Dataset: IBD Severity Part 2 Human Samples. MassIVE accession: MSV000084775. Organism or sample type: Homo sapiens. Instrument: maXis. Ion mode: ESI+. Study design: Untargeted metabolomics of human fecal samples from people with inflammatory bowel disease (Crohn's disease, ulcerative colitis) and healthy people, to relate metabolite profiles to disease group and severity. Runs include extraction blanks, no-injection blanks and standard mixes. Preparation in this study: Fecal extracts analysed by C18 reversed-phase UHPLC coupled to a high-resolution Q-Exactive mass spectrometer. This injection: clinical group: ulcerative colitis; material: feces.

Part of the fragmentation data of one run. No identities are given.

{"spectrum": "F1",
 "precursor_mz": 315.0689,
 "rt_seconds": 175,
 "mz": [297.0513, 280.0438, 279.0407, 253.0569, 251.0453, 236.0548, 235.0523, 224.0323, 223.0487, 207.0558, 195.0545, 179.0622, 167.0619, 105.0692],
 "rel_int": [0.390, 0.078, 1.000, 0.060, 0.349, 0.060, 0.552, 0.069, 0.102, 0.132, 0.131, 0.108, 0.055, 0.040]}

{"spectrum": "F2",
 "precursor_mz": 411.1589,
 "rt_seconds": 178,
 "mz": [403.0796, 385.0714, 226.0391, 219.0471, 218.0426, 208.0299, 196.0600, 190.0171, 179.0507, 178.0500, 136.0396],
 "rel_int": [0.041, 0.047, 0.138, 0.054, 1.000, 0.191, 0.188, 0.071, 0.054, 0.313, 0.185]}

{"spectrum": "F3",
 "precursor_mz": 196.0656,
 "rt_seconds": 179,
 "mz": [178.0499, 136.0394, 109.0481, 108.0445, 80.0498],
 "rel_int": [0.056, 0.358, 0.054, 1.000, 0.748]}

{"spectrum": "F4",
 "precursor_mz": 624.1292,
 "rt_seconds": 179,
 "mz": [622.0288, 540.0060, 447.0716, 429.0598, 403.0820, 386.0727, 385.0710, 270.0296],
 "rel_int": [1.000, 0.103, 0.140, 0.107, 0.104, 0.044, 0.200, 0.056]}

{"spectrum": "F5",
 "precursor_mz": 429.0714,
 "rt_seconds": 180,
 "mz": [403.0833, 386.0731, 385.0706, 367.0596, 359.0942, 341.0804, 288.0368, 270.0285, 252.0193, 234.0085, 226.0390, 208.0273, 196.0614, 178.0490],
 "rel_int": [0.407, 0.205, 1.000, 0.254, 0.196, 0.251, 0.160, 0.729, 0.547, 0.261, 0.485, 0.354, 0.198, 0.179]}

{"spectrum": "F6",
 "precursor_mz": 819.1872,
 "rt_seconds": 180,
 "mz": [449.0770, 448.0731, 447.0709, 430.0655, 429.0598, 403.0815, 385.0710],
 "rel_int": [0.044, 0.242, 1.000, 0.117, 0.538, 0.142, 0.158]}

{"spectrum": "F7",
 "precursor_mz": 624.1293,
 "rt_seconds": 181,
 "mz": [622.0287, 540.0059, 447.0701, 429.0601, 403.0805, 385.0705, 270.0281],
 "rel_int": [1.000, 0.099, 0.088, 0.055, 0.072, 0.136, 0.045]}

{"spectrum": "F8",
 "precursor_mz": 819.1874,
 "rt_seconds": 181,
 "mz": [449.0774, 448.0738, 447.0703, 430.0632, 429.0611, 403.0820, 385.0716],
 "rel_int": [0.047, 0.202, 1.000, 0.088, 0.486, 0.116, 0.182]}

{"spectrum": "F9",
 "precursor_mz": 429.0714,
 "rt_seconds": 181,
 "mz": [403.0808, 386.0737, 385.0701, 367.0597, 359.0891, 341.0835, 288.0415, 270.0271, 252.0189, 234.0053, 226.0397, 208.0283, 196.0602, 178.0500],
 "rel_int": [0.464, 0.252, 1.000, 0.370, 0.199, 0.141, 0.198, 0.426, 0.384, 0.159, 0.347, 0.506, 0.380, 0.384]}

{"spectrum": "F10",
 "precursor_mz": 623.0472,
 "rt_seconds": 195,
 "mz": [558.0180, 541.0135, 540.0062, 477.9897, 475.9939, 457.9865, 455.9897, 415.9732, 413.9776, 393.9716, 353.9551, 351.9612, 331.9532, 290.9280],
 "rel_int": [0.326, 0.122, 1.000, 0.374, 0.185, 0.053, 0.156, 0.125, 0.103, 0.133, 0.053, 0.071, 0.083, 0.051]}

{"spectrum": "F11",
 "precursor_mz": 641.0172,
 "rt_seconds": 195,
 "mz": [622.0398, 602.0298, 526.9873],
 "rel_int": [0.742, 1.000, 0.563]}

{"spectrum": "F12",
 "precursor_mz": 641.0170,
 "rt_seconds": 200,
 "mz": [639.2110, 602.0180, 578.3340, 551.7066, 291.1148],
 "rel_int": [0.308, 1.000, 0.276, 0.290, 0.327]}

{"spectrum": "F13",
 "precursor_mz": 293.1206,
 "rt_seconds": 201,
 "mz": [276.0914, 275.1022, 259.0784, 258.0759, 230.0833, 214.0860, 174.0575, 146.0600, 144.0449, 130.0638],
 "rel_int": [0.085, 0.186, 0.205, 1.000, 0.119, 0.068, 0.043, 0.049, 0.049, 0.041]}

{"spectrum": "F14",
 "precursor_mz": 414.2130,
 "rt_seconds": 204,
 "mz": [278.1212, 275.1301, 274.1277, 273.1234, 264.1288, 261.0837, 260.0910, 256.1197, 255.1128, 201.0744, 200.0695, 168.0672, 138.0907, 124.0757],
 "rel_int": [0.062, 0.082, 0.169, 1.000, 0.057, 0.061, 0.267, 0.055, 0.320, 0.061, 0.183, 0.086, 0.528, 0.088]}

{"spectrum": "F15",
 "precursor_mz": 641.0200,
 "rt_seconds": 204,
 "mz": [622.0271, 602.0217, 228.1073],
 "rel_int": [0.459, 1.000, 0.273]}

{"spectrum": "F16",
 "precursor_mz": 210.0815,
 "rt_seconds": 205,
 "mz": [192.0657, 136.0394, 110.0606, 108.0444, 84.9593, 81.0524, 80.0498],
 "rel_int": [0.104, 0.493, 0.075, 1.000, 0.066, 0.041, 0.571]}

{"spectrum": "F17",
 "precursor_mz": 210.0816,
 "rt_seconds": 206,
 "mz": [192.0650, 136.0399, 108.0448, 92.0492, 84.9599, 81.0533, 81.0368, 80.0500],
 "rel_int": [0.132, 0.726, 1.000, 0.059, 0.075, 0.069, 0.040, 0.759]}

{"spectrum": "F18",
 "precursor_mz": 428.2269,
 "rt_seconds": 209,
 "mz": [291.1357, 274.1276, 273.1239, 259.1102, 256.1174, 255.1127],
 "rel_int": [0.068, 0.122, 1.000, 0.042, 0.070, 0.219]}

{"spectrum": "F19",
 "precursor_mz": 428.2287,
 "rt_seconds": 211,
 "mz": [275.1270, 274.1263, 273.1234, 256.1172, 255.1127, 227.1174, 182.0814, 138.0914],
 "rel_int": [0.040, 0.235, 1.000, 0.076, 0.288, 0.057, 0.095, 0.069]}

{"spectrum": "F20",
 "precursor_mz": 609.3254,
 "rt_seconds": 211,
 "mz": [469.0788, 365.1082, 312.8961, 207.1117],
 "rel_int": [0.875, 0.889, 0.931, 1.000]}

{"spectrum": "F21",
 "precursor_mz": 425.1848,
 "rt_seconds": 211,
 "mz": [309.0773, 291.1351, 274.1275, 273.1233, 255.1150, 227.1219],
 "rel_int": [0.066, 0.083, 0.103, 1.000, 0.184, 0.044]}

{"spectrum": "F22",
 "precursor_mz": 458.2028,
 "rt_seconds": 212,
 "mz": [318.1149, 317.1129, 305.0899, 304.0822, 303.0969, 300.1054, 299.1020, 286.0721, 281.0919, 244.0592, 226.0465, 168.0648, 138.0922, 124.0758],
 "rel_int": [0.070, 0.680, 0.081, 0.295, 0.100, 0.145, 1.000, 0.264, 0.112, 0.083, 0.057, 0.084, 0.808, 0.062]}

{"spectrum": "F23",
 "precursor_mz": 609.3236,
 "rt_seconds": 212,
 "mz": [473.0234, 448.4412],
 "rel_int": [1.000, 0.810]}

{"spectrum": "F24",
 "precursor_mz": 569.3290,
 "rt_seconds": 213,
 "mz": [567.3090, 521.1245, 445.9855, 432.5054, 413.9945, 392.2098],
 "rel_int": [1.000, 0.753, 0.740, 0.857, 0.792, 0.766]}

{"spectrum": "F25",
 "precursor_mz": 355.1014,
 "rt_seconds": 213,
 "mz": [337.0834, 320.0768, 319.0724, 291.0724, 275.0855, 235.0875, 205.0153],
 "rel_int": [0.423, 0.228, 1.000, 0.073, 0.134, 0.045, 0.056]}

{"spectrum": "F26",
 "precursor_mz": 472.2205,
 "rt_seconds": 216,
 "mz": [318.1164, 317.1129, 300.1054, 299.1019, 182.0842, 122.0724],
 "rel_int": [0.198, 1.000, 0.122, 0.627, 0.046, 0.057]}

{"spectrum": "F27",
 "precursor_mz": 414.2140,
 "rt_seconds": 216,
 "mz": [277.1210, 275.0984, 274.1244, 273.1226, 260.0945, 255.1138, 227.1135, 200.0728, 138.0915],
 "rel_int": [0.052, 0.054, 0.248, 1.000, 0.102, 0.413, 0.056, 0.075, 0.282]}

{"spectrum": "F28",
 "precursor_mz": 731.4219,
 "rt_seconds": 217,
 "mz": [622.0413, 183.1217],
 "rel_int": [1.000, 0.968]}

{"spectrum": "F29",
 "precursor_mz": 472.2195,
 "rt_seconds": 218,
 "mz": [335.1243, 318.1156, 317.1133, 300.1082, 299.1021, 182.0806, 138.0898, 124.0752],
 "rel_int": [0.070, 0.217, 1.000, 0.146, 0.744, 0.040, 0.068, 0.058]}

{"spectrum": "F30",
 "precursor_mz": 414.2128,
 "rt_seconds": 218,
 "mz": [277.1180, 275.1076, 274.1017, 273.1238, 272.1319, 262.0991, 260.0952, 255.1142, 200.0677, 168.0663, 139.0909, 138.0915, 124.0740, 122.0614],
 "rel_int": [0.165, 0.053, 0.068, 1.000, 0.066, 0.062, 0.140, 0.240, 0.059, 0.067, 0.087, 0.379, 0.058, 0.075]}

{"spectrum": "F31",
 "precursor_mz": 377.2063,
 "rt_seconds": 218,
 "mz": [375.1944, 351.3273, 350.1767, 335.0216, 330.9231, 312.9059, 250.9357],
 "rel_int": [0.670, 0.670, 0.659, 0.693, 1.000, 0.818, 0.841]}

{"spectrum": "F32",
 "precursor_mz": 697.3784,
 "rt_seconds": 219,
 "mz": [491.6917],
 "rel_int": [1.000]}

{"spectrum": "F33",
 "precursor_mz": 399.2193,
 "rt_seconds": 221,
 "mz": [396.7018, 396.2023, 374.2053, 269.0468, 133.0860, 115.9589, 74.9331],
 "rel_int": [1.000, 0.508, 0.298, 0.298, 0.393, 0.361, 0.387]}

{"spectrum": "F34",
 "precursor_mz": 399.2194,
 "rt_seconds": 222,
 "mz": [396.6976, 382.1108, 381.1112, 363.0976, 325.1186, 308.0553, 236.1303, 236.0768, 216.1010, 210.0332, 146.0236, 74.9335],
 "rel_int": [0.817, 0.459, 1.000, 0.993, 0.392, 0.425, 0.385, 0.399, 0.419, 0.385, 0.412, 0.399]}

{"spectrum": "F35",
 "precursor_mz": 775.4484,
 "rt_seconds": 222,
 "mz": [622.0292, 445.1634, 157.0847],
 "rel_int": [0.166, 0.199, 1.000]}

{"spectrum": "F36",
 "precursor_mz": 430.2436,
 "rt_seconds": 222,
 "mz": [274.1274, 273.1234, 256.1176, 255.1138, 227.1189, 124.0755],
 "rel_int": [0.176, 1.000, 0.073, 0.348, 0.047, 0.059]}

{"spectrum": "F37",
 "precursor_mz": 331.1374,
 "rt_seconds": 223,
 "mz": [314.1222, 313.1192, 295.1078, 285.1231, 269.1312, 253.1013, 226.1095, 212.0941, 197.1048, 194.0814, 150.0894, 146.0243, 118.0280, 108.0808],
 "rel_int": [0.185, 1.000, 0.390, 0.168, 0.084, 0.107, 0.110, 0.104, 0.090, 0.113, 0.081, 0.217, 0.123, 0.603]}

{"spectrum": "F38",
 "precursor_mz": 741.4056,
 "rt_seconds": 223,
 "mz": [609.6259, 524.7449, 524.2373, 265.1661],
 "rel_int": [0.984, 0.953, 1.000, 0.890]}

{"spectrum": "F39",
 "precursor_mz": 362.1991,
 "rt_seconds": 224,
 "mz": [309.9242, 149.0601, 89.0605],
 "rel_int": [0.738, 0.713, 1.000]}

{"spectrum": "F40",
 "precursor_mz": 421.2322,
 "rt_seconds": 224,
 "mz": [419.2187, 418.7218, 418.2193, 405.2132, 396.2040, 344.0876, 189.0753, 137.0969, 133.0908, 99.9874],
 "rel_int": [0.312, 1.000, 0.330, 0.285, 0.173, 0.168, 0.145, 0.165, 0.155, 0.148]}

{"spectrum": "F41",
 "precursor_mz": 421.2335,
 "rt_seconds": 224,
 "mz": [419.2157, 418.7198, 418.2115, 396.7088, 396.1985, 387.0351, 304.9999, 288.9221, 192.1115, 123.0786],
 "rel_int": [0.600, 0.885, 1.000, 0.320, 0.380, 0.285, 0.320, 0.305, 0.330, 0.380]}

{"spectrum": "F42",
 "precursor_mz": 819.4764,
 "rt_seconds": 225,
 "mz": [644.0110, 622.0263],
 "rel_int": [1.000, 0.968]}

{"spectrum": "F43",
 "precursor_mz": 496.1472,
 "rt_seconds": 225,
 "mz": [318.0780, 317.0777, 300.0700, 299.0665, 281.0551, 181.0707, 180.0653, 162.0552],
 "rel_int": [0.063, 0.323, 0.086, 0.500, 0.269, 0.067, 1.000, 0.509]}

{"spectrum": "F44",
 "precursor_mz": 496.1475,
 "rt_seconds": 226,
 "mz": [318.0794, 317.0768, 300.0724, 299.0666, 282.0580, 281.0560, 181.0672, 180.0659, 163.0595, 162.0557, 136.0398],
 "rel_int": [0.081, 0.407, 0.109, 0.624, 0.049, 0.204, 0.144, 1.000, 0.059, 0.564, 0.087]}

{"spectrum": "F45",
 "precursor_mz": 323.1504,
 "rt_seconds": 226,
 "mz": [204.0466, 203.0638, 178.0506, 178.0345, 177.0482, 170.0853, 157.0748, 150.0356],
 "rel_int": [0.069, 0.145, 0.110, 0.143, 1.000, 0.153, 0.077, 0.052]}

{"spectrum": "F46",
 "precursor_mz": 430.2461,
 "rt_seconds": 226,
 "mz": [274.1275, 273.1238, 256.1166, 255.1126, 227.1185, 216.1227, 159.0646, 89.0606],
 "rel_int": [0.190, 1.000, 0.055, 0.264, 0.042, 0.108, 0.051, 0.045]}

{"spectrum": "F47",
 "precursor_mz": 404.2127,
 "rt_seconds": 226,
 "mz": [401.6949, 349.0231, 237.1073],
 "rel_int": [1.000, 0.768, 0.708]}

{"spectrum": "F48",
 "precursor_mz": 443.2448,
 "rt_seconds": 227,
 "mz": [440.7249, 440.2305, 426.2252, 425.2197, 408.1898, 384.1750, 366.1808, 285.1136, 267.0975, 180.1015, 131.1297, 115.1066, 114.1018, 72.0819],
 "rel_int": [0.360, 0.362, 0.304, 0.377, 0.134, 0.252, 0.252, 0.289, 0.290, 0.216, 0.882, 0.141, 1.000, 0.376]}

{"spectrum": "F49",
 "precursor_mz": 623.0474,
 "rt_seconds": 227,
 "mz": [559.0203, 558.0147, 541.0075, 540.0072, 478.9876, 477.9884, 475.9964, 457.9847, 455.9869, 415.9706, 413.9804, 393.9691, 331.9552, 289.9450],
 "rel_int": [0.052, 0.297, 0.103, 1.000, 0.059, 0.360, 0.195, 0.064, 0.178, 0.147, 0.084, 0.222, 0.061, 0.051]}

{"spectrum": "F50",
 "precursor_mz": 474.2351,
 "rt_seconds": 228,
 "mz": [318.1171, 317.1136, 300.1058, 299.1034, 281.0906, 182.0817, 124.0751],
 "rel_int": [0.168, 1.000, 0.130, 0.987, 0.066, 0.042, 0.041]}

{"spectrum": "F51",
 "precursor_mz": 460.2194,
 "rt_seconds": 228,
 "mz": [378.0035, 318.1111, 317.1133, 301.1026, 300.1021, 299.1017, 282.0936, 281.0934, 83.0866],
 "rel_int": [0.057, 0.087, 0.877, 0.048, 0.177, 1.000, 0.070, 0.102, 0.087]}

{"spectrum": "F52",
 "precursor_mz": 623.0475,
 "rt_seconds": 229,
 "mz": [558.0164, 541.0060, 540.0057, 477.9898, 475.9940, 457.9854, 455.9863, 415.9755, 413.9780, 393.9712, 351.9622, 331.9547, 329.9604, 289.9416],
 "rel_int": [0.372, 0.109, 1.000, 0.311, 0.174, 0.055, 0.166, 0.093, 0.071, 0.147, 0.052, 0.078, 0.051, 0.057]}

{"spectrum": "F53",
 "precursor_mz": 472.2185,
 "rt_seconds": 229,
 "mz": [335.1269, 318.1154, 317.1133, 300.1057, 299.1035, 281.0910, 182.0817, 138.0910, 124.0751],
 "rel_int": [0.058, 0.196, 1.000, 0.204, 0.974, 0.064, 0.041, 0.104, 0.087]}

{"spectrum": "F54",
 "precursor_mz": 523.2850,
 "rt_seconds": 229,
 "mz": [521.7688, 521.2683, 520.2603, 487.1866, 469.8176, 177.1214, 133.0863],
 "rel_int": [0.282, 0.482, 1.000, 0.218, 0.218, 0.211, 0.211]}

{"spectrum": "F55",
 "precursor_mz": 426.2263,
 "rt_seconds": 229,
 "mz": [424.1904, 423.2121, 407.1417, 370.3576],
 "rel_int": [0.955, 0.851, 1.000, 0.866]}

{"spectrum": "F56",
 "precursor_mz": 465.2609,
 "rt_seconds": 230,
 "mz": [463.2397, 462.7384, 462.2419, 462.1843, 449.1532, 448.2709, 448.0796, 440.2292, 430.0653, 408.4829, 387.0811, 164.0466, 133.0846],
 "rel_int": [0.116, 0.468, 1.000, 0.089, 0.088, 0.101, 0.220, 0.103, 0.227, 0.088, 0.110, 0.108, 0.173]}

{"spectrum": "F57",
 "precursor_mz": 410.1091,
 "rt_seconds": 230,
 "mz": [393.0927, 392.0887, 375.0807, 374.0782, 346.0808, 330.0859, 329.0575, 320.0692, 318.0886, 302.0974, 301.0630, 290.0916, 262.0979, 160.0393],
 "rel_int": [0.135, 0.313, 0.213, 1.000, 0.120, 0.097, 0.072, 0.108, 0.091, 0.077, 0.059, 0.062, 0.049, 0.086]}

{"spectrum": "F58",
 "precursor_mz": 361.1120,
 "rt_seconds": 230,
 "mz": [181.0708, 180.0658, 163.0591, 162.0551, 134.0606, 106.0658],
 "rel_int": [0.050, 0.300, 0.087, 1.000, 0.161, 0.060]}

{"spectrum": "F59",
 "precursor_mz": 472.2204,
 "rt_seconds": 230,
 "mz": [318.1143, 317.1140, 300.1045, 299.1032, 281.0919, 138.0923],
 "rel_int": [0.100, 1.000, 0.163, 0.826, 0.089, 0.056]}

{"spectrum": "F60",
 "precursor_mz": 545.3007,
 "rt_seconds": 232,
 "mz": [543.7894, 543.2882, 542.7755, 542.2793, 525.2131, 481.0746, 449.6789, 401.8022, 356.9121, 318.3957, 133.0847, 85.0689],
 "rel_int": [0.164, 0.640, 0.560, 1.000, 0.161, 0.161, 0.203, 0.156, 0.161, 0.151, 0.406, 0.169]}

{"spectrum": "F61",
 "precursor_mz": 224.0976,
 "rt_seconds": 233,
 "mz": [206.0809, 137.0447, 136.0387, 116.0478, 110.0575, 109.0497, 108.0448, 92.0485, 84.9606, 81.0528, 80.0495],
 "rel_int": [0.161, 0.124, 0.703, 0.047, 0.062, 0.086, 1.000, 0.107, 0.059, 0.048, 0.602]}

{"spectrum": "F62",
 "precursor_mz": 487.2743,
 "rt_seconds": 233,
 "mz": [485.2573, 484.7576, 484.2523, 426.0372, 404.0236, 206.1647, 133.0864],
 "rel_int": [0.224, 1.000, 0.792, 0.179, 0.160, 0.153, 0.184]}

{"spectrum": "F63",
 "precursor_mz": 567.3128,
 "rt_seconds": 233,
 "mz": [565.2991, 564.7952, 564.2870, 564.1967, 488.9870, 475.9296, 414.2007, 393.2090, 308.1516, 303.1712],
 "rel_int": [0.489, 0.169, 1.000, 0.124, 0.104, 0.122, 0.104, 0.129, 0.107, 0.111]}

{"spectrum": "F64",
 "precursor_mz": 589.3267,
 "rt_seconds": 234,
 "mz": [587.8050, 587.3113, 586.8069, 586.3053, 570.1417, 568.7852, 568.2849, 466.2218, 345.1478, 283.1780, 133.0855, 90.9764, 89.0592, 87.0444],
 "rel_int": [0.134, 0.315, 0.375, 1.000, 0.131, 0.132, 0.156, 0.238, 0.142, 0.127, 0.683, 0.131, 0.311, 0.139]}

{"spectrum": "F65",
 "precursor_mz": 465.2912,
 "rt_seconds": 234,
 "mz": [463.1674, 451.1369, 450.1316, 449.1232, 448.1146, 432.1205, 430.1013, 429.2451, 377.0859, 365.3155, 196.9686],
 "rel_int": [0.050, 0.157, 1.000, 0.118, 0.420, 0.197, 0.167, 0.058, 0.056, 0.052, 0.056]}

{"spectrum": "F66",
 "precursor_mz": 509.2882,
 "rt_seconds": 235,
 "mz": [507.2711, 506.7711, 506.2628, 498.2939, 481.2539, 393.2146, 376.1711, 306.1588, 176.9657, 133.0862, 89.0658],
 "rel_int": [0.119, 0.104, 1.000, 0.110, 0.121, 0.119, 0.089, 0.093, 0.080, 0.132, 0.093]}

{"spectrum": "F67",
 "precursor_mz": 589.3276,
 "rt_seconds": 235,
 "mz": [587.8073, 587.3025, 586.8032, 586.3027, 452.1095, 448.5430, 326.2000, 305.1541, 177.1162, 133.0857, 89.0593],
 "rel_int": [0.421, 0.374, 0.643, 1.000, 0.092, 0.114, 0.119, 0.092, 0.093, 0.188, 0.188]}

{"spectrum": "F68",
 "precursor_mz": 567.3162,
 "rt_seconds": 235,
 "mz": [565.2938, 564.7967, 564.2930, 548.1038, 499.5611, 463.2653, 253.1119, 221.1324, 177.1133, 155.0691, 134.0872, 133.0870, 111.0440, 87.0430],
 "rel_int": [0.212, 0.209, 0.218, 0.200, 0.188, 0.179, 0.185, 0.218, 1.000, 0.235, 0.185, 0.897, 0.212, 0.241]}

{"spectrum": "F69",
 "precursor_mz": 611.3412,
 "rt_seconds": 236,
 "mz": [609.3427, 608.8149, 608.3018, 155.0720, 133.0851],
 "rel_int": [0.489, 0.586, 1.000, 0.436, 0.662]}

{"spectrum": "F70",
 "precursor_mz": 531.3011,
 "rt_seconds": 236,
 "mz": [529.2828, 529.2263, 528.7762, 528.2762, 481.8838, 466.4983, 447.3862, 89.0594],
 "rel_int": [0.424, 0.293, 1.000, 0.940, 0.313, 0.298, 0.313, 0.429]}

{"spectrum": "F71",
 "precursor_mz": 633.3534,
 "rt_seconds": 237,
 "mz": [631.3313, 630.8326, 630.3328, 618.2425, 603.0693, 546.5443, 519.1705],
 "rel_int": [0.380, 0.646, 1.000, 0.281, 0.217, 0.232, 0.266]}

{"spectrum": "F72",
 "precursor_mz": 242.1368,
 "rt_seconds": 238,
 "mz": [170.0554, 169.0599, 168.0579, 153.0324, 151.0311, 143.0583, 133.0880, 132.0805, 131.0742, 125.0152, 117.0605, 116.0623, 115.0546, 91.0547],
 "rel_int": [0.276, 0.079, 0.891, 0.145, 0.255, 0.109, 0.162, 0.130, 0.057, 0.059, 0.089, 1.000, 0.829, 0.064]}

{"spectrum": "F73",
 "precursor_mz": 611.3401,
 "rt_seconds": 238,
 "mz": [609.8221, 609.3193, 608.8223, 608.3164, 569.5094, 529.2759, 513.4361, 481.2611, 305.1648, 283.1781, 188.9175, 177.1112, 134.0912, 133.0871],
 "rel_int": [0.197, 0.485, 0.345, 1.000, 0.165, 0.175, 0.148, 0.259, 0.192, 0.227, 0.187, 0.160, 0.202, 0.409]}

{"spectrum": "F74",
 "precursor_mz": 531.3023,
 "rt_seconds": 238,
 "mz": [528.2748, 512.2752, 511.3051, 510.2957, 485.8816, 259.0845, 157.0862],
 "rel_int": [0.639, 0.549, 0.932, 1.000, 0.594, 0.474, 0.662]}

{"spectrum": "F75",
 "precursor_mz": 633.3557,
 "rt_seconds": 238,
 "mz": [631.3500, 630.8301, 630.3284, 630.2339, 517.5228, 495.7392, 468.6971, 428.0831, 307.1275, 180.0989, 177.1127, 133.0852, 89.0586, 73.0291],
 "rel_int": [0.359, 0.566, 1.000, 0.409, 0.293, 0.303, 0.313, 0.288, 0.374, 0.359, 0.369, 0.839, 0.374, 0.450]}

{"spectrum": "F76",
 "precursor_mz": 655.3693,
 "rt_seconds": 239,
 "mz": [653.3441, 652.8460, 652.3385, 644.8541, 644.0104, 607.2590, 585.0021, 550.8547, 523.2279, 371.2237, 177.1127],
 "rel_int": [1.000, 0.713, 0.784, 0.359, 0.383, 0.431, 0.365, 0.683, 0.371, 0.371, 0.605]}

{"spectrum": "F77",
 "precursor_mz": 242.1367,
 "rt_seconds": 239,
 "mz": [170.0578, 168.1804, 168.0570, 161.0627, 158.9727, 155.0304, 153.0337, 151.0305, 133.0885, 132.0828, 117.0665, 116.0623, 115.0555],
 "rel_int": [0.167, 0.046, 0.767, 0.048, 0.102, 0.068, 0.070, 0.255, 0.175, 0.137, 0.070, 1.000, 0.474]}

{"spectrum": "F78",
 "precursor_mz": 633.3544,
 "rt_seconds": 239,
 "mz": [631.8380, 631.3253, 630.8334, 630.3297, 622.0402, 349.2002, 283.1737, 177.1167, 133.0861, 87.0448],
 "rel_int": [0.225, 0.207, 0.637, 1.000, 0.113, 0.072, 0.074, 0.098, 0.218, 0.082]}

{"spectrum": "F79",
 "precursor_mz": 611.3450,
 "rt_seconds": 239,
 "mz": [609.3259, 608.8063, 608.3197, 594.3105, 565.2693, 316.6801, 219.1116, 195.1190, 177.1118, 133.0868, 89.0602],
 "rel_int": [0.245, 0.218, 0.632, 0.157, 0.155, 0.160, 0.138, 0.269, 0.436, 1.000, 0.373]}

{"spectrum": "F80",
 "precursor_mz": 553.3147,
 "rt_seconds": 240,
 "mz": [551.2883, 550.7960, 550.2850, 533.2723, 532.2647, 518.1870, 493.4973],
 "rel_int": [0.456, 0.415, 0.389, 0.491, 1.000, 0.255, 0.290]}

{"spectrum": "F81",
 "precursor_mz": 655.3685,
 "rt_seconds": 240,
 "mz": [653.3372, 653.2676, 652.3354, 602.8620, 575.5780, 572.4215, 556.9261, 305.1631, 239.1416, 133.0854],
 "rel_int": [0.413, 0.238, 0.301, 0.186, 0.172, 0.166, 0.192, 0.163, 0.212, 1.000]}

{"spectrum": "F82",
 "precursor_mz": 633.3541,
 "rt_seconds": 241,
 "mz": [631.3303, 630.8323, 630.3321, 481.2625, 349.1868, 331.1702, 243.1178, 239.1562, 177.1129, 146.0311, 133.0854, 125.0616, 89.0598, 73.0283],
 "rel_int": [0.425, 0.881, 1.000, 0.163, 0.157, 0.227, 0.185, 0.206, 0.176, 0.138, 0.960, 0.151, 0.819, 0.246]}

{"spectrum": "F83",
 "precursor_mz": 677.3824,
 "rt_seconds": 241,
 "mz": [675.3675, 674.8573, 674.3564, 622.0417, 570.0925, 177.1100, 133.0855, 130.0892],
 "rel_int": [0.582, 0.629, 1.000, 0.394, 0.243, 0.235, 0.466, 0.267]}

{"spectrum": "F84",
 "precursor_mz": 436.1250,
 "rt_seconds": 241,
 "mz": [420.1145, 419.1061, 418.1017, 407.1795, 402.1086, 402.0460, 401.0966, 400.0935, 399.8177, 398.0790, 372.0858, 81.0343],
 "rel_int": [0.046, 0.285, 0.754, 0.045, 0.057, 0.070, 0.364, 1.000, 0.041, 0.071, 0.057, 0.045]}

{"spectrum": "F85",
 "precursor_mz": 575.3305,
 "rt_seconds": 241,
 "mz": [573.3082, 572.8072, 572.3039, 498.1689, 483.1036, 480.0748, 473.4811, 431.1459, 200.9498],
 "rel_int": [0.268, 0.511, 1.000, 0.281, 0.251, 0.251, 0.247, 0.243, 0.281]}

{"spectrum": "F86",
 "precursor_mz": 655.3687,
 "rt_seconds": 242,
 "mz": [653.3406, 652.8426, 652.3392, 644.8695, 622.0324, 437.2288, 393.2114, 287.1448, 216.0987, 177.1156, 134.0888, 133.0857, 89.0608, 87.0444],
 "rel_int": [0.395, 0.950, 1.000, 0.196, 0.151, 0.160, 0.151, 0.232, 0.144, 0.317, 0.166, 0.425, 0.347, 0.214]}

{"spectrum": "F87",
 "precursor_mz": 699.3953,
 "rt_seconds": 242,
 "mz": [697.3768, 696.3672, 644.0082, 529.7369, 133.0848, 89.0596],
 "rel_int": [0.246, 0.228, 1.000, 0.174, 0.135, 0.148]}

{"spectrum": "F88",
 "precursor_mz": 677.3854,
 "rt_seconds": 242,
 "mz": [675.3508, 674.8574, 674.3575, 622.0260, 584.7994, 488.1837, 221.1414, 133.0869],
 "rel_int": [0.335, 0.622, 1.000, 0.217, 0.161, 0.201, 0.174, 0.429]}

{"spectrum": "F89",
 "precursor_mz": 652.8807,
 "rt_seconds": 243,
 "mz": [651.2560, 545.1421, 327.2038, 305.1593, 287.1429, 283.1759, 228.1291, 179.1004, 177.1061, 133.0854, 89.0617],
 "rel_int": [0.173, 0.198, 0.191, 0.148, 0.170, 0.189, 0.223, 0.152, 0.146, 1.000, 0.275]}

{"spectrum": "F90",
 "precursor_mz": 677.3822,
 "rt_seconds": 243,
 "mz": [675.8610, 675.3658, 674.8533, 674.3526, 491.2848, 437.2392, 420.7443, 415.7328, 415.2475, 305.1611, 177.1133, 134.0911, 133.0853, 89.0592],
 "rel_int": [0.093, 0.340, 0.518, 1.000, 0.089, 0.133, 0.087, 0.089, 0.085, 0.089, 0.282, 0.111, 0.495, 0.310]}

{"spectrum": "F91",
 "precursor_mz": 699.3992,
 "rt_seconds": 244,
 "mz": [697.8764, 697.3801, 696.8680, 696.3638, 644.0081, 622.0289, 612.0893, 437.2219, 393.2151, 177.1137, 133.0858, 89.0577],
 "rel_int": [0.143, 0.165, 0.574, 0.324, 1.000, 0.261, 0.169, 0.143, 0.230, 0.499, 0.387, 0.257]}
